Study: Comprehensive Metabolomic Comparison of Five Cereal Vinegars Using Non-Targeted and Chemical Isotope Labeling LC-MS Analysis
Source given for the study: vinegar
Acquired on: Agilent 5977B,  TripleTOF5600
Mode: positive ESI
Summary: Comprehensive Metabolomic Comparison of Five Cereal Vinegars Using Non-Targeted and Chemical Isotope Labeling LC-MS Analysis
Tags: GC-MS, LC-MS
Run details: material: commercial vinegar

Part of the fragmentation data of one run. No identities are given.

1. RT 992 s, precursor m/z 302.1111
-----
75.0517 12%
84.0234 4%
84.9651 12%
127.0023 10%
155.0311 17%
182.0255 61%
183.0259 9%
197.0380 13%
197.0499 13%
198.0476 100%
217.0516 20%
217.0621 20%
-----

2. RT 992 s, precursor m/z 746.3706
-----
86.0970 20%
259.0968 12%
457.2801 24%
485.2697 60%
556.2745 13%
556.3094 9%
728.3788 10%
746.3791 100%
-----

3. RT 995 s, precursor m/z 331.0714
-----
67.0599 8%
80.9777 14%
85.9723 5%
98.9847 100%
131.0045 11%
136.9246 6%
139.0573 48%
141.0659 23%
168.0596 20%
173.9512 13%
176.9888 26%
195.0431 20%
201.9928 28%
223.0417 15%
252.9152 23%
295.0097 8%
313.0431 52%
-----

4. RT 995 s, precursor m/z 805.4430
-----
199.1761 2%
262.1118 2%
279.1294 6%
298.2034 6%
324.1763 2%
333.1603 4%
609.8361 3%
641.3838 9%
747.9153 27%
805.4386 100%
-----

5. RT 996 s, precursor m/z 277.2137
-----
55.0561 2%
57.0716 1%
69.0713 8%
86.0987 41%
102.0479 6%
156.8893 6%
158.1166 100%
186.1078 16%
217.0023 4%
232.1540 15%
-----

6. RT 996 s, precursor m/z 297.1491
-----
73.0475 10%
77.0416 2%
84.9628 4%
119.0027 2%
121.0809 4%
133.0118 1%
170.9257 2%
175.9699 2%
176.9861 4%
179.0004 7%
188.9837 3%
191.0007 19%
192.9838 3%
202.9990 12%
205.0154 11%
207.0288 15%
214.9191 2%
238.9698 2%
248.9864 62%
265.0137 22%
265.0305 8%
281.0517 100%
-----

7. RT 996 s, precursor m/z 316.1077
-----
56.9699 4%
84.9631 21%
84.9967 65%
118.0578 19%
154.0492 49%
154.0610 14%
164.0713 22%
170.0887 100%
178.0494 15%
242.1074 9%
270.1018 65%
-----

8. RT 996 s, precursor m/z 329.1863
-----
80.9758 20%
98.9843 100%
131.0101 3%
329.1843 21%
-----

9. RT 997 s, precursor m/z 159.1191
-----
55.9383 57%
56.9451 8%
57.9390 2%
71.9302 32%
72.9385 100%
76.9283 6%
81.0698 2%
89.9374 3%
91.0530 3%
115.0481 7%
122.9423 3%
128.0532 3%
129.0653 2%
-----

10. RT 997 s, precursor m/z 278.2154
-----
55.9363 30%
69.0695 8%
84.9605 18%
86.1011 37%
87.0941 35%
153.0718 25%
158.1200 100%
159.1195 66%
187.1116 21%
-----

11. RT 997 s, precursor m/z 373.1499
-----
73.0492 25%
75.0449 13%
135.0106 11%
197.0529 14%
198.0665 18%
214.0561 34%
224.9300 12%
250.9694 23%
252.9655 47%
265.0734 11%
266.9981 40%
267.0179 12%
267.9977 21%
269.0001 100%
270.9730 17%
281.0502 24%
283.0466 14%
287.0064 11%
327.1411 18%
355.1355 29%
357.0442 17%
357.0785 35%
-----

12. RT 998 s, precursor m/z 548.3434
-----
86.0931 34%
86.0999 5%
129.1014 63%
270.1827 100%
304.1597 27%
383.2785 40%
-----

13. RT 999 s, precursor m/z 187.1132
-----
55.9361 91%
56.9439 80%
59.9299 8%
59.9357 6%
60.9373 2%
60.9905 6%
67.0570 6%
71.9283 7%
71.9318 14%
72.9372 100%
84.9617 5%
89.9403 8%
97.9696 39%
100.9297 46%
100.9474 8%
100.9573 8%
116.9510 11%
117.9344 14%
128.9418 9%
128.9510 14%
159.0721 10%
-----

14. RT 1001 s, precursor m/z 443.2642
-----
86.0988 10%
127.0884 13%
130.0650 18%
132.0956 18%
143.0714 12%
143.0797 7%
156.0773 23%
157.0898 7%
158.0959 100%
167.0736 11%
168.0753 21%
168.0861 8%
173.1222 10%
185.1033 51%
195.9390 8%
213.1083 11%
269.1479 10%
284.1648 10%
284.1834 26%
312.1754 45%
312.1964 7%
443.2610 69%
-----

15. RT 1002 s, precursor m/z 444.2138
-----
130.0630 7%
144.0762 30%
157.0875 20%
169.0895 25%
171.0570 4%
195.0968 7%
196.0779 13%
197.0755 9%
197.1062 13%
207.0883 7%
239.1206 10%
283.1439 22%
285.1815 16%
354.1901 12%
403.1804 13%
444.2073 100%
-----

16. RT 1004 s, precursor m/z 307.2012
-----
71.0855 5%
82.9943 17%
86.0943 22%
91.0503 6%
103.0484 6%
103.0570 18%
113.8749 4%
120.0801 100%
140.9178 25%
143.0776 2%
160.1318 33%
214.9618 11%
219.8643 12%
271.1740 6%
-----

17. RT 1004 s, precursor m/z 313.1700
-----
84.9632 15%
91.0537 19%
126.0888 18%
146.8617 4%
149.0202 8%
154.0871 28%
156.8842 8%
164.0670 21%
313.1719 100%
-----

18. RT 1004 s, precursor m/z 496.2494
-----
120.0743 12%
120.0829 12%
147.0722 13%
184.0722 100%
211.1479 5%
387.1636 22%
459.2468 23%
-----

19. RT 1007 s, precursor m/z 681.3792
-----
70.0708 16%
86.0996 15%
187.0924 10%
187.1077 31%
267.0140 8%
311.1588 100%
354.2037 9%
382.1794 51%
382.2005 95%
495.2704 100%
495.3199 5%
681.3853 46%
-----

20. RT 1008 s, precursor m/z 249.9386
-----
84.9585 26%
95.0510 8%
100.9283 13%
118.9196 14%
128.9459 9%
129.0677 9%
132.8919 6%
132.9050 28%
134.9148 15%
138.0689 12%
144.9132 19%
144.9235 9%
149.8997 11%
162.9043 18%
167.9188 18%
172.9225 20%
180.9234 7%
188.9071 100%
190.9290 20%
208.9111 37%
216.9069 27%
232.1430 16%
-----

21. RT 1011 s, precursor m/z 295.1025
-----
55.9382 25%
56.9699 4%
84.9599 5%
91.0521 43%
131.0894 19%
140.9896 47%
165.8907 15%
191.0238 24%
195.9194 8%
199.0286 100%
207.0339 49%
217.8487 8%
217.8695 25%
-----

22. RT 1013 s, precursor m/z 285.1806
-----
70.0673 2%
71.0926 4%
86.0963 30%
88.0443 10%
127.1215 35%
144.1014 100%
150.0531 7%
152.9488 2%
155.1207 37%
183.1159 28%
267.1628 9%
267.1801 6%
-----

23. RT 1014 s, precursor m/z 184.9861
-----
54.9494 11%
55.0582 4%
56.9689 12%
57.9382 76%
58.9458 49%
70.0677 17%
70.9411 17%
71.9574 17%
84.9632 63%
98.9612 100%
114.9604 22%
167.0669 33%
-----

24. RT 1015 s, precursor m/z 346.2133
-----
84.9606 9%
86.1072 5%
98.9835 5%
132.0753 17%
143.0726 17%
216.1093 100%
-----

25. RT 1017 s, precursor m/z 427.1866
-----
91.0564 15%
119.0466 14%
136.0492 1%
151.0744 100%
188.0733 3%
231.1175 5%
-----

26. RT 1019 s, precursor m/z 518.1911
-----
398.1538 4%
518.1985 100%
-----

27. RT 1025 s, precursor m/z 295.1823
-----
55.9397 16%
77.0416 11%
84.9603 44%
136.0786 30%
144.8581 21%
146.0598 21%
149.0297 16%
152.0638 43%
177.9961 35%
191.0051 24%
192.9900 24%
195.0846 18%
206.0796 12%
207.0290 100%
207.0931 56%
207.8317 13%
217.8590 6%
221.0850 19%
225.0910 13%
225.1063 61%
237.0944 20%
251.1086 14%
-----

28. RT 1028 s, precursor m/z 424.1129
-----
149.0358 5%
180.0808 6%
192.0659 6%
197.0487 8%
204.0585 6%
204.9583 4%
206.0812 19%
206.0914 9%
207.0835 4%
214.9162 6%
217.0642 4%
221.9515 4%
221.9645 8%
235.0895 9%
239.0594 5%
254.0908 5%
263.0811 100%
278.0317 7%
291.0703 21%
309.0760 5%
406.1016 12%
424.1158 32%
-----

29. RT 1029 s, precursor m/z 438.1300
-----
180.0790 16%
205.0687 4%
206.0845 4%
263.0817 100%
291.0820 59%
-----

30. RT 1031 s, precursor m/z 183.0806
-----
51.0286 12%
51.9462 3%
55.9368 36%
56.9443 100%
72.9385 9%
77.0399 54%
80.9736 23%
89.0376 10%
97.9651 27%
97.9732 5%
98.9868 14%
115.0531 37%
127.0538 4%
140.0487 6%
165.0762 5%
183.0838 54%
-----

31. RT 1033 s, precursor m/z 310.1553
-----
70.0676 11%
101.0624 10%
110.9750 13%
128.0604 50%
129.0745 38%
143.0745 40%
144.0832 27%
154.0646 16%
156.0807 56%
157.0901 40%
158.0933 44%
158.1026 12%
167.0735 78%
168.0784 58%
168.0907 31%
170.1003 12%
185.1041 17%
185.1199 9%
196.0754 100%
282.1450 11%
295.1299 22%
310.1583 78%
-----

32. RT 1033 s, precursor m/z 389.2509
-----
73.0458 4%
74.0538 7%
207.0222 3%
207.0383 2%
208.0331 4%
250.9799 3%
251.9736 6%
265.0262 3%
266.0271 4%
266.9919 1%
267.0150 1%
267.9934 24%
282.0590 2%
356.0679 22%
372.1075 4%
389.2517 100%
-----

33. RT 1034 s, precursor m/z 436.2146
-----
122.0268 6%
145.0987 4%
147.0769 4%
147.0844 7%
147.1199 22%
149.0241 19%
149.0983 3%
161.0967 7%
167.0745 4%
173.0599 4%
189.1260 8%
205.0825 5%
217.0856 4%
237.1665 8%
239.1391 3%
254.1707 10%
255.1720 37%
257.1584 5%
273.1812 37%
279.1754 6%
297.1857 100%
315.1996 50%
-----

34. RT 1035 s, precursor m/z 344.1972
-----
144.0827 92%
154.0690 16%
156.0809 31%
171.0994 5%
182.0632 14%
228.0948 11%
327.0726 100%
-----

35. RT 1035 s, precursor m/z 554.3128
-----
86.0958 19%
110.0700 12%
176.0740 8%
197.1302 6%
226.1144 13%
249.0984 10%
301.1266 7%
301.1416 7%
319.1399 38%
338.2142 24%
363.1633 6%
363.1816 11%
423.2738 8%
423.2968 29%
429.2009 8%
430.1742 10%
447.2066 6%
451.2742 11%
451.2926 35%
526.2156 14%
526.2651 8%
544.2484 100%
-----

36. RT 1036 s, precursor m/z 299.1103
-----
75.0456 2%
181.0005 10%
185.9390 7%
193.0019 17%
209.0390 4%
250.9835 27%
267.0071 8%
267.0222 61%
283.0468 100%
-----

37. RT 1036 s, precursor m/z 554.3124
-----
70.0675 9%
86.0985 69%
110.0732 15%
199.1787 33%
220.1233 15%
221.1074 28%
249.0934 15%
294.1164 8%
319.1385 63%
321.1979 22%
338.1956 13%
338.2117 43%
363.1742 25%
423.2751 13%
423.2943 30%
430.1540 10%
447.1965 10%
451.3009 54%
457.1853 20%
526.2388 11%
544.2308 40%
544.2534 100%
-----

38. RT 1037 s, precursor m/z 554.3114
-----
70.0679 8%
86.0980 32%
110.0723 14%
176.0807 8%
197.1292 6%
199.1837 14%
225.1186 5%
226.1064 5%
226.1248 6%
301.1171 10%
319.1425 37%
338.2088 8%
338.2221 19%
363.1757 14%
423.3016 21%
429.1974 6%
451.2768 42%
457.1793 17%
509.2330 6%
526.2307 12%
544.2200 9%
544.2554 100%
-----

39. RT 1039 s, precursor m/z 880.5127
-----
169.1313 16%
197.1234 10%
284.1583 26%
353.1795 31%
395.1924 8%
422.1910 8%
422.2112 31%
440.2134 49%
441.2824 10%
441.3068 52%
519.2589 24%
528.3362 11%
537.2418 13%
537.2669 10%
608.3261 39%
636.2889 12%
636.3349 100%
749.3914 36%
749.4314 87%
862.5038 9%
862.5262 11%
880.5171 71%
-----

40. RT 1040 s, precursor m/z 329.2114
-----
56.9664 2%
70.0669 7%
72.0846 2%
80.9729 13%
84.9640 2%
86.0965 2%
98.9840 100%
107.0886 3%
130.8883 3%
135.1174 3%
144.1018 19%
152.9766 3%
158.1110 3%
158.1185 6%
174.9918 11%
176.9882 3%
195.1421 2%
214.8367 3%
242.0715 2%
246.8730 2%
252.9974 2%
258.1662 2%
-----

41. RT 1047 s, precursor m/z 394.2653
-----
127.0054 2%
133.9600 1%
149.0190 1%
151.0279 1%
155.0046 3%
176.8999 3%
235.0841 3%
246.8584 1%
280.9230 5%
334.1205 1%
394.2599 100%
-----

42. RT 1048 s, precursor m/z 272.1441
-----
78.0501 4%
84.9592 5%
120.0644 1%
135.0789 3%
156.8968 16%
163.0743 10%
165.0579 14%
167.0728 23%
195.1004 5%
202.0727 5%
215.0746 2%
228.0895 5%
230.8912 8%
242.0944 3%
242.1017 5%
243.0989 23%
244.1102 5%
256.1096 27%
257.1276 9%
272.1404 100%
-----

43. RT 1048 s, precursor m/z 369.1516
-----
91.0530 2%
151.0145 19%
238.9941 39%
369.1550 100%
-----

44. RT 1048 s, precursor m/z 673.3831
-----
85.0243 5%
85.0308 10%
195.1408 30%
213.1387 32%
260.2042 18%
277.2136 27%
278.2332 100%
295.2100 37%
295.2342 73%
326.1143 20%
-----

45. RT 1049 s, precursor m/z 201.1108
-----
55.9336 31%
55.9387 5%
56.9445 100%
97.9704 81%
100.9273 27%
100.9617 21%
-----

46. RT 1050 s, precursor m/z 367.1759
-----
59.0518 64%
91.0577 24%
105.0681 13%
117.0900 28%
139.0557 60%
149.0177 93%
169.1033 33%
197.1365 54%
201.0498 36%
203.8490 36%
204.8527 18%
214.9587 56%
220.9318 57%
303.1505 67%
303.1679 100%
307.8619 45%
331.1864 70%
-----

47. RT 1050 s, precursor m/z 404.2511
-----
70.0661 16%
70.0716 3%
160.9904 9%
194.1231 43%
211.1417 30%
261.0426 56%
279.0529 23%
291.1593 100%
363.1195 13%
386.0707 68%
-----

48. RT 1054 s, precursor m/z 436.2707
-----
71.0885 4%
93.0693 7%
124.0321 5%
124.0409 21%
149.0242 100%
171.1057 18%
-----

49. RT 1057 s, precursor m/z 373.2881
-----
73.0493 28%
75.0423 6%
192.9879 10%
194.9793 6%
207.0107 5%
224.9408 8%
248.9909 10%
250.9764 24%
250.9880 13%
251.9724 7%
252.9666 70%
267.0008 11%
267.0102 20%
267.9941 5%
268.0029 7%
268.9973 100%
270.9721 6%
282.0600 5%
283.0368 8%
283.0508 29%
341.0455 12%
357.0738 60%
-----

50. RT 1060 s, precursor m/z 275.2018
-----
57.0724 10%
72.9387 6%
84.9601 17%
119.0860 4%
124.9975 4%
131.0757 8%
133.0910 12%
140.9145 12%
140.9577 8%
157.1070 17%
159.9411 9%
192.9414 50%
201.0439 24%
202.0464 100%
-----

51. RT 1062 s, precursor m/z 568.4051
-----
86.0921 3%
86.0989 8%
86.1078 2%
183.1551 10%
199.1746 22%
199.1882 8%
227.1746 22%
227.1893 14%
229.1562 100%
295.2367 6%
340.2583 21%
568.4031 18%
-----

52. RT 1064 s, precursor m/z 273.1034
-----
55.0572 12%
72.9394 40%
105.0739 16%
115.0549 100%
121.0755 68%
156.8815 19%
185.9426 85%
209.0460 90%
223.0966 93%
-----

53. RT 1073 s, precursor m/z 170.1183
-----
50.0162 10%
55.9367 100%
56.9675 26%
65.0400 28%
67.9356 23%
69.0373 17%
69.9331 29%
70.9466 33%
70.9613 23%
71.9277 12%
72.9358 18%
72.9443 18%
83.9285 9%
83.9341 19%
84.0861 25%
92.0471 43%
93.0593 43%
116.0554 15%
128.9508 86%
152.0677 59%
154.0661 26%
168.0753 36%
-----

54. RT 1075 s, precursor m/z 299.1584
-----
73.0497 6%
131.0757 9%
144.0788 13%
145.0843 11%
154.0663 8%
172.0960 10%
182.0700 15%
183.0561 9%
183.0736 7%
192.9927 18%
194.9694 9%
205.0235 5%
207.0220 16%
209.0238 12%
209.0386 5%
248.9819 9%
250.9853 78%
267.0139 58%
268.9963 9%
281.0511 28%
283.0513 100%
299.1626 10%
-----

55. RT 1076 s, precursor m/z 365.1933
-----
172.8632 3%
217.0810 14%
347.1684 16%
365.1944 100%
-----

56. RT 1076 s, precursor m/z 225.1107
-----
73.0490 2%
135.0255 2%
164.9702 8%
166.9818 11%
191.0011 6%
192.9980 100%
209.0299 96%
211.0052 6%
-----

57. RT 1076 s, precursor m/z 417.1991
-----
65.0430 2%
72.0855 4%
86.0940 2%
86.1043 11%
92.0489 5%
160.1334 25%
185.1621 17%
206.9749 11%
213.1593 33%
295.0847 30%
311.8351 4%
355.1256 19%
357.0830 19%
367.0590 9%
367.0779 9%
385.0837 100%
399.0892 20%
-----

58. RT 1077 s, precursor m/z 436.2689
-----
71.0926 2%
124.0379 23%
149.0227 100%
167.0431 18%
249.1554 45%
254.9550 14%
-----

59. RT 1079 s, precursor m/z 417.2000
-----
65.0367 5%
69.0747 8%
71.0878 3%
185.1573 4%
185.1746 12%
204.0475 4%
240.0800 21%
256.1903 10%
276.0294 25%
280.0676 10%
295.0919 5%
295.0996 32%
296.0731 21%
308.0637 16%
355.1125 12%
367.0759 18%
367.0835 26%
385.0721 12%
385.0875 45%
399.0974 86%
417.2040 100%
-----

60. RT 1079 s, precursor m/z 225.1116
-----
57.0723 3%
73.0461 8%
84.9573 3%
105.0363 3%
115.0080 6%
118.9951 4%
120.9948 5%
162.9515 6%
164.9697 15%
166.9787 18%
166.9900 3%
167.0815 3%
177.9687 3%
177.9802 3%
178.9826 4%
189.0151 7%
190.9993 7%
191.0191 8%
192.9960 84%
207.0298 5%
209.0289 100%
211.0207 2%
-----
